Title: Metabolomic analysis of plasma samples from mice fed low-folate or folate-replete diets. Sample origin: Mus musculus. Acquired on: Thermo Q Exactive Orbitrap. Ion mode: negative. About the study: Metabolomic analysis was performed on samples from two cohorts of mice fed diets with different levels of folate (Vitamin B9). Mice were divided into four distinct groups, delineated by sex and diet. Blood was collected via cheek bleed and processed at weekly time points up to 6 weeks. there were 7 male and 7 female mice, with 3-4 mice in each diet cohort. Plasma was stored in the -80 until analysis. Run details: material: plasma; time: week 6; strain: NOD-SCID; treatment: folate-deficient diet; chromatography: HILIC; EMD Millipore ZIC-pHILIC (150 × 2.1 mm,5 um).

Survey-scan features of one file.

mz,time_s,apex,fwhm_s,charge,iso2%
317.125,262,2.0e5,24,1,-
219.172,262,4.4e4,38,-,-
112.041,263,2.6e5,24,-,-
200.003,263,2.1e5,13,-,-
342.168,264,4.0e4,51,-,-
387.142,265,2.0e5,31,1,-
380.906,267,4.9e4,134,-,-
215.104,270,3.3e5,27,-,-
196.029,270,4.0e4,15,-,-
221.094,271,6.7e4,33,-,-
338.137,272,8.9e4,40,-,-
185.013,272,6.3e4,15,-,-
219.088,273,5.6e4,32,-,-
225.008,273,5.1e4,39,-,-
190.010,273,4.3e4,21,-,-
116.960,273,4.2e4,190,-,-
195.034,275,7.4e4,20,-,-
293.117,275,6.2e4,39,-,-
128.031,275,4.4e4,24,-,-
150.018,276,8.1e4,25,-,-
223.077,276,6.2e4,43,-,-
286.142,276,4.0e4,39,-,-
202.073,277,1.0e5,20,-,-
371.145,278,2.4e5,17,1,-
385.166,278,8.2e4,24,-,-
168.028,278,6.5e4,17,-,-
238.987,278,4.5e4,12,-,-
219.107,279,2.7e5,27,1,-
256.156,279,1.5e5,13,1,-
322.078,279,9.8e4,29,-,-
164.058,279,6.2e4,15,-,-
115.071,281,4.3e5,15,-,-
73.030,281,2.0e5,27,-,-
400.056,281,1.6e5,29,-,-
155.002,281,1.3e5,17,-,-
221.031,282,1.1e5,23,-,-
99.009,282,7.7e4,21,-,-
399.059,285,4.4e4,29,-,-
240.086,285,4.4e4,27,-,-
144.031,285,3.9e4,24,-,-
